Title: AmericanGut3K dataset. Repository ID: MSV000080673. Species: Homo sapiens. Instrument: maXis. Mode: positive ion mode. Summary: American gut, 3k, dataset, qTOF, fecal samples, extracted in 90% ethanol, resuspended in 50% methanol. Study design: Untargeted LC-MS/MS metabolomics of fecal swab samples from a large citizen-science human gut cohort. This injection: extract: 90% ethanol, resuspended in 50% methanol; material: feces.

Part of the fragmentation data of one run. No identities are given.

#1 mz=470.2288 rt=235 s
161.1089  102,
165.0735  60,
166.0854  80,
179.0950  65,
193.0966  53,
207.1113  492,
208.1183  65,
226.1095  68,
287.1744  54,
317.1515  103,
330.1933  395,
331.1993  126,
345.1434  480,
346.1449  174,
347.1220  54,
347.1575  52,
347.1960  78,
348.2036  999,
349.2082  316,
398.1654  52,
454.2733  229,
470.2265  319

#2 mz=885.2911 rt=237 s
128.0531  202,
143.0819  235,
174.0592  652,
191.0839  173,
220.0762  199,
261.1069  302,
304.1109  789,
305.1172  162,
307.1137  352,
324.1378  616,
437.1655  817,
438.1648  182,
577.2540  152,
655.2384  548,
656.2449  162,
657.2255  151,
797.3148  999,
798.3183  372,
799.3260  152,
841.2979  589,
842.3015  270,
885.2840  433

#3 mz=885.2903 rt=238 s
147.0896  224,
174.0585  406,
191.0846  428,
261.1022  211,
304.1118  803,
305.1217  158,
307.1096  204,
324.1362  505,
437.1660  999,
438.1555  277,
465.1563  213,
506.1913  176,
611.2397  200,
655.2327  527,
656.2412  211,
797.3080  970,
798.3154  386,
799.3159  169,
841.3035  661,
842.3066  226,
843.3061  149,
885.3033  283

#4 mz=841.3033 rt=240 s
133.0836  89,
143.0793  192,
174.0556  190,
177.1128  94,
191.0833  230,
261.1053  277,
304.1144  720,
305.1234  106,
307.1070  103,
308.1125  91,
315.1445  133,
324.1397  448,
437.1638  497,
465.1570  195,
655.2334  364,
656.2391  230,
699.2286  94,
797.3119  891,
798.3144  495,
799.3134  220,
800.3094  117,
841.3065  999

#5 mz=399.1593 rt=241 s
79.0528  51,
112.0226  60,
128.0481  42,
143.0807  999,
147.0919  44,
165.0107  47,
174.0558  102,
191.1378  41,
192.0424  50,
202.0699  47,
236.0859  41,
240.0594  38,
251.1647  39,
254.1087  45,
304.1089  80,
314.2216  50,
324.1370  124,
335.9926  41,
337.1591  42,
348.0975  42,
350.3741  42,
397.2143  42

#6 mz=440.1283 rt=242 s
79.0529  56,
106.0664  46,
128.0556  52,
132.0426  59,
143.0803  999,
144.0838  84,
155.0988  50,
157.0754  58,
160.0439  172,
174.0593  54,
177.0704  65,
190.0187  42,
201.0671  47,
226.9594  39,
244.0764  60,
257.0822  70,
261.1189  57,
304.1251  56,
324.1273  65,
329.6838  75,
347.0974  103,
418.1335  65

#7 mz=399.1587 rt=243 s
115.0515  76,
128.0499  73,
143.0803  999,
144.0833  102,
167.0814  81,
192.8847  92,
218.0798  89,
233.1065  84,
257.1698  78,
260.1344  89,
276.1198  92,
280.1294  78,
283.1650  76,
300.1342  115,
304.1169  173,
307.1045  92,
324.1544  92,
324.1767  128,
329.0389  99,
350.1041  99,
368.0022  78,
399.1614  118

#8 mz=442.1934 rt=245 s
106.0629  46,
115.0778  32,
128.0553  48,
132.0426  36,
132.0790  37,
143.0802  999,
144.0827  61,
148.0794  26,
160.0416  133,
174.0580  72,
177.0696  43,
182.0292  36,
186.0930  26,
191.0846  49,
304.1070  69,
305.1487  50,
307.1093  38,
324.1353  61,
329.6826  143,
330.1863  52,
368.0525  26,
437.1599  37

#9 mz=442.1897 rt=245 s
106.0635  106,
138.0873  104,
143.0806  999,
144.0838  123,
148.0475  71,
160.0415  280,
174.0590  121,
180.1102  74,
182.0305  288,
184.0266  95,
217.0539  115,
229.1334  107,
247.0889  82,
268.1486  77,
304.1115  87,
307.1076  69,
324.1375  85,
329.6880  180,
334.0970  77,
347.0958  110,
411.6844  76,
437.1680  195

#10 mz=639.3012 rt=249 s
143.0830  110,
300.1450  101,
301.1541  851,
302.1533  244,
311.1757  101,
328.1424  379,
329.1474  108,
330.1569  132,
355.6550  125,
367.1600  110,
396.1767  101,
413.6994  117,
429.1628  496,
430.1829  149,
431.1774  285,
432.1207  91,
498.2108  105,
518.1767  93,
541.1978  101,
634.2690  110,
636.2380  129,
639.3019  999

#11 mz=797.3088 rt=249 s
132.0499  98,
177.0710  181,
191.0818  165,
229.1287  122,
261.1111  209,
299.1396  107,
304.1165  448,
306.1159  157,
324.1384  557,
325.1414  120,
376.1477  98,
437.1698  355,
465.1617  144,
523.0431  96,
612.2568  102,
655.2346  246,
656.2294  187,
657.2373  104,
659.2653  102,
668.2974  102,
795.3395  135,
797.3126  999

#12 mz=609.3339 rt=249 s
124.0740  72,
166.0931  51,
168.1015  62,
177.1104  53,
180.1018  999,
181.1066  171,
182.0812  95,
232.1093  46,
287.1327  90,
301.1472  54,
303.1675  700,
304.1720  100,
305.1686  61,
306.1974  46,
412.2298  50,
429.2035  92,
484.2433  222,
485.2490  151,
509.1635  89,
511.2026  76,
607.2929  74,
609.3391  368

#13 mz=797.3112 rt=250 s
143.0811  43,
174.0566  122,
177.0698  36,
191.0907  79,
229.1378  34,
261.1045  66,
291.1038  32,
304.1106  218,
305.1147  49,
307.1162  54,
324.1382  115,
363.1440  38,
437.1666  156,
438.1506  60,
465.1520  60,
528.2208  33,
545.0587  38,
655.2386  241,
656.2387  112,
657.2520  46,
795.4426  43,
797.3093  999

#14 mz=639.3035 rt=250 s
89.0606  143,
143.0798  199,
180.0991  149,
209.1201  190,
257.1255  156,
273.1587  237,
291.0988  168,
301.1518  604,
302.1533  152,
304.1389  137,
310.1602  159,
328.1407  174,
329.1493  221,
366.0792  152,
429.1614  747,
430.1634  165,
431.1892  230,
516.2308  180,
526.2515  143,
621.3008  171,
635.3199  134,
639.3097  999

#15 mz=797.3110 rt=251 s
128.0544  61,
143.0824  67,
174.0565  161,
177.0714  60,
177.1128  59,
220.0800  39,
246.1587  48,
261.1051  100,
304.1123  366,
324.1387  170,
403.1737  39,
437.1644  223,
438.1636  39,
439.1596  49,
465.1583  101,
516.2321  43,
614.2421  46,
655.2332  274,
656.2375  127,
657.2343  47,
794.4525  54,
797.3138  999

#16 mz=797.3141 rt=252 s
119.0821  33,
128.0497  45,
143.0775  71,
159.0642  35,
174.0556  84,
191.0889  45,
262.1032  38,
304.0819  33,
304.1098  231,
305.1101  49,
324.1348  143,
437.1543  163,
438.1729  46,
443.2242  37,
465.1639  64,
577.2520  36,
612.2515  52,
655.2365  250,
656.2319  123,
657.2451  37,
795.4293  41,
797.3116  999

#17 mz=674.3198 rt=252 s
89.0587  114,
166.0882  140,
187.0943  107,
203.1464  102,
204.0824  92,
205.0938  107,
264.1512  102,
325.1635  97,
352.1244  104,
373.1743  92,
396.1488  183,
397.1612  259,
424.1477  839,
425.1578  262,
426.1583  132,
427.1600  119,
473.6594  102,
547.2264  244,
549.2327  999,
550.2374  445,
672.2935  117,
674.3144  984

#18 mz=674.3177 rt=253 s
123.0712  74,
207.1131  101,
243.1574  68,
269.1517  79,
356.1387  75,
381.1534  85,
393.2946  74,
396.1530  271,
424.1495  999,
425.1529  391,
426.1566  93,
463.1642  72,
531.2379  114,
549.1885  106,
549.2310  815,
550.2354  302,
551.2407  108,
572.2727  70,
603.7676  83,
619.2508  105,
636.2870  72,
674.3165  771

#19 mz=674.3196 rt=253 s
124.0773  130,
136.0813  74,
163.1009  74,
221.0536  69,
299.1730  72,
308.1345  91,
336.1304  78,
358.2793  66,
378.1434  63,
396.1527  293,
424.1128  86,
424.1511  999,
425.1578  440,
427.1619  69,
531.2065  85,
547.2214  80,
549.2325  924,
550.2380  230,
552.2565  69,
575.7876  80,
656.2977  64,
674.3191  661

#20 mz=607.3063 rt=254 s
144.0778  105,
148.0732  153,
166.0828  313,
180.1012  999,
181.1043  190,
253.1200  155,
257.1333  105,
271.1417  118,
287.1358  213,
289.1536  628,
290.1533  125,
291.1674  300,
303.1678  743,
304.1365  120,
305.1524  326,
411.1983  100,
460.7621  148,
509.1590  103,
570.2422  115,
594.1565  133,
604.3102  200,
605.3080  105

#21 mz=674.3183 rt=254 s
88.8695  77,
143.0780  82,
229.2724  98,
249.1334  86,
382.1799  71,
396.1489  207,
397.1502  117,
408.1562  151,
409.1465  69,
424.1509  999,
425.1540  434,
426.1612  92,
531.2263  103,
546.1423  105,
549.2285  963,
550.2371  421,
551.2457  272,
551.7233  69,
559.2540  101,
634.2965  77,
672.2775  82,
674.3220  886

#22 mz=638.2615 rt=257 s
133.0830  107,
143.0787  134,
144.0978  76,
160.0442  233,
166.0863  999,
221.1454  105,
232.1286  80,
270.1259  138,
284.1396  78,
291.1673  648,
297.1222  225,
333.0890  98,
340.1281  539,
348.1052  136,
348.6628  84,
376.0946  76,
435.2034  89,
456.2183  71,
513.1787  187,
621.2870  76,
635.3222  96,
638.2659  881

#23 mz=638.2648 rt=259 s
143.0826  227,
160.0422  219,
161.0468  81,
166.0864  999,
167.0878  136,
181.1064  89,
254.1142  96,
275.1383  81,
288.1443  75,
291.1664  479,
292.1761  199,
296.1157  76,
297.1223  124,
301.1520  136,
303.1631  75,
340.1282  340,
341.1329  147,
350.1073  78,
465.2249  76,
513.1786  263,
551.3135  70,
638.2632  719

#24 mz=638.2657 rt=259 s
89.0595  62,
130.0673  53,
160.0450  69,
166.0851  585,
167.0876  103,
216.0737  61,
237.1090  65,
254.1167  74,
291.1685  665,
292.1724  122,
297.1232  154,
298.1210  64,
301.1541  104,
308.1128  69,
340.1301  322,
341.1351  109,
348.1014  150,
349.0939  55,
429.1708  126,
513.1766  219,
514.1925  73,
638.2654  999

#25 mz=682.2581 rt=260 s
128.0591  80,
131.0578  101,
136.0057  83,
153.0865  93,
166.0839  633,
167.0924  158,
174.0564  140,
252.1125  80,
273.1262  80,
291.1698  999,
292.1682  80,
297.1236  278,
340.1313  625,
342.1463  91,
348.0970  192,
513.1891  138,
540.7560  86,
625.6952  112,
635.2764  117,
638.2693  498,
639.2764  179,
661.3398  96

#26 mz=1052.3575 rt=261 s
143.0802  206,
160.0414  278,
210.0993  96,
213.0999  115,
257.0899  139,
275.0803  96,
287.0866  120,
301.0659  177,
333.0883  115,
394.0994  194,
491.1428  177,
535.1274  999,
536.1244  108,
536.1537  127,
571.2777  103,
593.1539  182,
677.2043  410,
678.2100  120,
708.1605  98,
734.2225  156,
895.2645  108,
1052.3567  357

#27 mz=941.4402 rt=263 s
142.9379  161,
218.0751  280,
219.1126  311,
220.1105  195,
248.1025  178,
301.1535  999,
335.1354  267,
383.1617  175,
432.2261  154,
467.2006  164,
475.2133  147,
511.2146  181,
523.2457  154,
629.2654  270,
634.2928  150,
651.2853  267,
780.0256  147,
923.4332  393,
924.4361  298,
925.4515  150,
939.4354  462,
941.4266  325

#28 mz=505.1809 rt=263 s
99.0790  47,
128.0546  87,
143.0800  999,
144.0850  150,
146.0956  89,
152.0571  61,
155.0975  50,
170.0815  48,
188.0994  60,
234.1206  60,
261.1096  52,
304.1140  70,
307.1440  57,
319.1317  48,
380.0925  48,
427.2371  48,
446.2014  57,
447.1810  57,
475.1606  48,
489.2542  50,
502.3216  96,
503.2776  128

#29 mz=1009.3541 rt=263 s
143.0801  370,
218.0210  123,
262.8804  156,
283.1679  112,
304.1089  508,
305.1146  229,
350.1183  226,
376.0899  147,
394.0998  247,
446.1904  217,
536.1812  206,
548.1647  103,
585.4736  144,
725.2081  409,
726.2061  138,
727.2159  173,
728.2024  112,
817.4120  109,
845.2907  120,
867.2643  132,
869.3074  156,
1009.3568  999

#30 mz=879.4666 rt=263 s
143.0788  80,
166.0869  89,
343.1655  235,
344.1291  80,
373.2717  87,
390.2217  108,
434.2033  227,
448.2201  281,
506.2224  162,
507.2304  363,
508.2397  138,
517.1149  87,
548.1984  91,
559.3232  84,
587.2904  148,
599.7352  80,
629.2974  106,
631.0712  89,
631.3113  535,
632.3110  258,
778.8568  103,
879.4641  999

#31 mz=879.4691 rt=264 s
142.9382  58,
174.9829  61,
183.0785  58,
186.9000  65,
199.0461  75,
212.1261  61,
254.0162  59,
343.1650  103,
355.2615  98,
390.2006  61,
411.2320  72,
448.2335  63,
449.2253  66,
506.2274  89,
507.2252  156,
508.2497  227,
629.3085  94,
631.3121  532,
632.3176  388,
633.3198  147,
877.4509  65,
879.4659  999

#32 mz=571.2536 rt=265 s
86.0960  75,
102.0658  71,
168.0385  73,
180.1073  135,
193.0952  89,
198.0911  162,
303.1695  245,
312.1231  75,
327.1931  85,
334.0710  71,
343.1570  101,
352.1400  87,
411.1988  77,
446.1714  999,
447.1640  136,
509.1698  101,
527.1783  136,
528.1704  99,
547.7375  77,
563.2672  117,
564.2431  75,
564.7474  75

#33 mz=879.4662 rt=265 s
325.1610  102,
343.1713  143,
357.1854  109,
357.2734  96,
373.2766  87,
375.2957  87,
390.2135  109,
434.2082  130,
463.2409  130,
506.2268  106,
507.2379  289,
508.2455  371,
509.2458  98,
517.2209  96,
631.2567  87,
631.3145  658,
632.3134  250,
633.3133  93,
633.3369  126,
755.3880  89,
877.4467  132,
879.4611  999

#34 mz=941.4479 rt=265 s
180.1024  197,
219.1093  279,
235.1036  265,
283.1779  173,
301.1504  999,
302.1586  160,
303.1723  187,
340.1702  177,
342.1913  150,
343.1638  408,
360.1880  184,
367.1552  153,
466.2102  292,
523.2609  228,
615.2693  160,
633.2507  180,
649.2736  146,
651.2770  197,
923.4429  595,
924.4398  279,
939.4213  479,
941.4580  251

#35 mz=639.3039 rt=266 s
124.0769  103,
133.0852  181,
166.0869  82,
168.1044  52,
199.1240  103,
257.1272  53,
273.1591  58,
301.1532  300,
302.1596  57,
328.1447  60,
329.1561  63,
371.1677  59,
413.1727  84,
429.1716  175,
430.1687  84,
431.1805  175,
435.1575  53,
513.2663  59,
516.2316  92,
517.2385  81,
637.2888  162,
639.3022  999

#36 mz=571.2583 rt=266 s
138.0941  109,
172.1279  80,
198.0843  99,
205.0875  80,
226.0852  86,
253.9149  96,
303.1704  109,
323.2170  86,
407.1590  125,
411.1934  127,
435.2570  91,
443.2046  96,
446.1746  999,
447.1729  298,
465.2178  80,
529.2191  135,
533.1755  91,
545.1921  145,
551.2245  143,
569.2042  86,
569.3206  83,
569.5044  83

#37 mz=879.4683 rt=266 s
247.0656  92,
314.3251  71,
343.1633  86,
357.2799  82,
374.1947  73,
413.1647  67,
429.2539  75,
434.2092  122,
448.2213  84,
462.2358  63,
494.7307  63,
506.2341  111,
507.2347  172,
508.2389  243,
509.2514  109,
631.3168  718,
632.3188  279,
642.1693  75,
644.2159  71,
686.7801  69,
756.3871  86,
879.4678  999

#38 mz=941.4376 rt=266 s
160.0411  107,
180.1020  158,
219.0810  100,
301.1549  999,
303.1721  109,
307.1378  111,
335.1378  211,
340.1552  122,
343.1655  165,
490.2336  131,
500.2074  129,
510.1893  134,
542.2097  125,
590.2822  107,
629.2774  100,
631.2669  102,
662.5377  118,
921.4194  122,
923.4353  225,
924.4311  196,
939.4132  283,
941.4336  231

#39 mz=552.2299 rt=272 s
106.0639  93,
175.1439  67,
201.1685  72,
319.1542  67,
343.1672  302,
344.1676  85,
395.2258  339,
413.2401  671,
414.2457  75,
415.2297  75,
431.2500  347,
449.2472  77,
466.2346  71,
493.1910  197,
494.1868  81,
511.2061  225,
512.2065  101,
529.2146  999,
530.2181  320,
531.2147  127,
547.2247  116,
548.2303  124

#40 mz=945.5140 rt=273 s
147.1157  29,
189.1631  39,
218.0817  30,
301.1530  83,
321.2495  37,
339.2737  120,
357.2788  999,
358.2805  286,
359.2831  36,
375.2898  197,
376.2957  66,
473.2597  37,
510.1924  35,
749.5625  40,
750.5789  28,
754.3522  29,
767.5841  26,
847.5540  55,
848.5536  28,
849.5487  37,
865.5500  36,
923.4438  44

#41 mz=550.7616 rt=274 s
115.0842  53,
166.0853  116,
201.0888  58,
251.1272  74,
322.1116  62,
324.1368  105,
343.1620  99,
350.1221  67,
395.2266  358,
413.2345  313,
414.2374  103,
431.2488  158,
468.2567  54,
493.1876  124,
494.2041  105,
511.2056  354,
512.2144  120,
529.2137  999,
530.2111  310,
531.2164  72,
547.1695  53,
547.2271  172

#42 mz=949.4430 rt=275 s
215.1759  36,
221.1501  33,
275.1979  32,
321.2581  56,
340.2734  36,
357.2781  999,
358.2806  337,
359.2881  82,
375.2928  102,
376.2919  35,
383.1641  33,
515.2180  32,
541.2012  40,
557.2069  58,
664.2745  31,
749.5818  44,
763.3814  34,
847.5400  44,
848.5487  34,
849.5319  33,
865.5656  54,
949.4385  68

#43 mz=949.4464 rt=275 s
163.1495  29,
195.1350  56,
215.1791  31,
339.2678  74,
340.2699  39,
357.2780  999,
358.2813  329,
359.2793  44,
375.2859  130,
376.2943  54,
541.2014  55,
542.2195  32,
557.2010  77,
683.2780  34,
749.5623  26,
750.5643  28,
767.5725  26,
768.5681  45,
807.3578  26,
848.5567  26,
866.5400  36,
949.4375  51

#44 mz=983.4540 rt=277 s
346.1844  109,
357.2766  256,
358.2805  90,
397.2701  999,
398.2802  161,
413.2275  132,
431.2505  96,
493.1889  323,
495.2330  112,
511.2015  444,
517.2121  176,
529.2151  625,
530.2070  131,
531.2073  132,
547.2218  178,
548.2247  92,
787.5258  107,
869.5270  146,
885.4882  605,
886.4880  241,
968.5159  104,
983.4559  114

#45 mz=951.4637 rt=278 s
119.0856  139,
218.0802  177,
227.1518  139,
235.1037  236,
301.1570  312,
315.1349  159,
357.2748  999,
358.2815  831,
359.2836  189,
378.1428  324,
379.1474  168,
395.1476  144,
397.2756  153,
479.3038  144,
541.2047  195,
556.1957  177,
644.3080  159,
684.2922  162,
772.7872  144,
933.4424  150,
948.4344  218,
949.4572  445

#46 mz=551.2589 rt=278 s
166.0837  93,
207.1121  91,
210.0921  87,
229.2136  93,
269.0784  101,
324.1437  380,
343.1599  172,
344.1731  124,
395.2279  296,
396.2278  97,
413.2375  600,
414.2314  108,
431.2490  242,
467.2461  91,
493.1911  228,
494.1976  151,
511.2011  380,
526.2540  97,
529.2124  999,
530.2175  401,
531.2057  145,
547.2234  238

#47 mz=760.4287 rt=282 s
126.0878  97,
133.0762  107,
166.0815  167,
173.0749  114,
191.0791  140,
192.0874  100,
198.9815  140,
258.1509  100,
324.1327  160,
327.1672  150,
343.1610  134,
353.2412  94,
420.2240  130,
476.3077  134,
495.2641  207,
512.2778  418,
513.2859  411,
514.2722  144,
529.2541  94,
624.1729  94,
637.3007  147,
760.4315  999

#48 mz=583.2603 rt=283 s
145.1065  104,
156.0794  118,
183.0984  104,
210.1153  104,
238.1030  131,
239.1137  115,
253.1306  163,
256.1523  107,
271.1323  163,
295.1236  104,
297.1239  980,
298.1306  134,
299.1404  999,
425.2030  107,
434.2049  145,
436.6865  102,
462.1991  131,
463.1988  115,
465.2396  102,
499.2083  99,
523.2269  142,
583.2518  940

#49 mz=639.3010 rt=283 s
79.0467  144,
95.0956  131,
124.0693  181,
143.0814  134,
256.9698  119,
272.1671  178,
300.1460  122,
301.1569  852,
302.1568  281,
303.1317  128,
329.1541  156,
339.1794  115,
429.1654  549,
430.1670  115,
431.1756  300,
432.1887  112,
490.2173  122,
516.2342  521,
636.2674  265,
637.1724  128,
637.2888  159,
639.3009  999

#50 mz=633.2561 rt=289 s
126.0942  130,
143.0804  181,
162.0828  124,
204.0893  124,
207.1119  130,
213.1294  121,
245.1318  136,
256.1119  169,
273.1217  133,
273.1603  172,
286.9760  157,
289.1192  127,
299.1374  175,
300.1421  226,
301.1571  365,
303.1337  208,
354.1401  115,
409.1552  130,
429.1630  380,
431.1789  127,
509.1693  145,
633.2579  999

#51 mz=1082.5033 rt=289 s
179.9221  47,
295.1514  68,
343.1665  999,
344.1699  154,
366.1458  474,
367.1543  83,
466.2362  134,
467.2358  81,
491.2227  53,
508.2123  207,
509.2246  47,
566.0351  47,
581.2033  49,
591.1393  57,
591.3211  983,
592.3250  280,
593.3286  116,
633.2571  76,
633.3045  223,
634.3032  124,
1080.5286  49,
1082.4977  235

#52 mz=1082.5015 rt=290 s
126.0290  44,
165.0612  36,
322.1556  37,
343.1654  430,
344.1703  114,
366.1480  291,
367.1508  45,
368.1445  36,
466.2269  46,
467.2320  46,
468.2491  53,
508.2268  131,
509.1893  40,
591.1440  44,
591.3168  999,
592.3200  448,
593.3193  114,
594.3553  42,
633.3007  140,
634.3110  99,
792.3495  52,
1082.5067  280

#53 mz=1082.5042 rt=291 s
207.1126  56,
229.1627  61,
295.1435  128,
343.1655  439,
343.2888  70,
344.1686  91,
366.1431  341,
367.1488  125,
368.1494  52,
462.2056  52,
466.2290  113,
467.2134  65,
508.2173  213,
591.3168  999,
592.3256  216,
593.2755  50,
593.3181  63,
633.3063  118,
634.2974  63,
655.2865  51,
1080.5028  56,
1082.5171  193

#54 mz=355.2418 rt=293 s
78.0043  41,
119.0952  53,
121.1012  78,
133.1028  75,
137.1336  45,
147.1144  38,
161.0917  53,
161.1247  80,
163.1367  47,
207.1522  52,
211.1289  41,
215.1800  63,
241.2078  38,
247.1659  42,
256.2445  44,
261.1963  41,
276.1663  61,
287.1727  38,
291.1904  39,
339.2421  75,
340.1897  56,
355.2424  999

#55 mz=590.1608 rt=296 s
86.0982  79,
135.1192  88,
180.1005  196,
181.1137  105,
229.1329  96,
297.1194  122,
361.1696  81,
365.6696  84,
413.2186  100,
465.2382  105,
471.1205  208,
472.1360  215,
531.1505  237,
532.1501  151,
559.2436  86,
571.3751  108,
580.7580  120,
587.2027  91,
587.2781  117,
588.1594  127,
588.2941  96,
590.1588  999

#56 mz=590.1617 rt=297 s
117.0694  48,
139.0601  54,
169.0986  72,
179.1072  48,
195.1308  57,
241.1269  50,
255.1485  97,
344.1967  61,
402.7881  53,
431.2299  59,
444.2248  54,
469.2502  53,
471.1227  76,
472.1345  203,
511.1819  129,
513.2203  51,
530.0658  50,
531.1469  424,
532.1551  146,
534.5370  59,
588.1381  75,
590.1616  999

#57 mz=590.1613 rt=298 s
129.0746  45,
133.0853  59,
180.1026  65,
266.1652  44,
299.1432  50,
300.1396  55,
413.2114  46,
418.7613  44,
457.1227  47,
471.1265  112,
472.1356  301,
480.9943  52,
511.1754  45,
531.1421  278,
532.1497  100,
555.0477  52,
570.2187  46,
570.3262  45,
587.2808  56,
588.1751  44,
588.3065  69,
590.1628  999

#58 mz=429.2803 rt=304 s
107.0658  62,
111.0429  69,
123.1002  50,
132.0814  62,
133.0936  69,
137.1115  65,
137.8238  54,
143.0348  73,
151.1092  52,
159.1173  93,
163.1027  54,
165.0921  54,
197.1077  69,
221.1327  54,
303.2069  50,
329.1727  67,
387.2326  58,
413.3013  112,
414.3156  54,
427.1880  60,
427.2181  95,
429.2798  999

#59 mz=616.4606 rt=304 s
228.9057  272,
229.9240  343,
245.9374  450,
246.9210  437,
247.9270  495,
248.9162  290,
250.9168  308,
267.9430  616,
269.9365  415,
274.9378  616,
287.9445  272,
289.9430  513,
329.9565  259,
393.9679  999,
411.9816  317,
413.9760  611,
455.9895  589,
475.9947  312,
540.0033  839,
558.0190  406,
599.4354  406,
616.4687  847

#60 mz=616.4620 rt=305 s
117.0920  521,
164.9594  276,
175.1311  413,
228.9099  289,
233.1768  357,
245.9364  400,
254.9264  289,
265.9452  306,
267.9387  344,
269.9337  556,
274.9323  323,
289.9431  461,
290.9224  250,
321.1624  276,
331.9542  641,
393.9642  353,
411.9724  267,
475.9971  310,
477.9872  289,
540.0054  508,
558.0112  297,
616.4670  999

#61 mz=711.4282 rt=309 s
87.0425  46,
117.0718  50,
133.0891  69,
225.1618  66,
308.0394  57,
357.2789  71,
358.2787  53,
410.1902  58,
413.2679  999,
414.2054  57,
414.2700  195,
415.2784  230,
420.0789  53,
431.2693  144,
475.1616  53,
523.2427  58,
630.7585  51,
689.2875  74,
698.8886  101,
707.4080  67,
708.3021  57,
709.4589  69

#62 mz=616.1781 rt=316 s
212.9100  75,
227.9241  148,
243.9403  151,
245.9348  125,
265.9468  75,
269.9364  111,
274.9280  107,
287.9488  94,
331.9573  104,
457.9891  111,
497.1393  131,
498.1511  235,
499.1554  151,
540.0057  91,
557.1628  371,
558.0095  76,
558.1641  82,
558.2435  107,
613.2808  113,
614.1933  83,
614.2868  106,
616.1776  999

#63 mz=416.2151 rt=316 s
91.0528  25,
101.0564  27,
104.0604  29,
105.0691  31,
107.0847  48,
117.0659  29,
119.0845  999,
120.0890  118,
129.0526  24,
135.0798  137,
139.1085  23,
147.0615  29,
171.1190  20,
177.1545  23,
232.1264  26,
304.2361  27,
343.8055  21,
391.1495  23,
399.3261  27,
409.1532  22,
410.1191  25,
416.2137  46
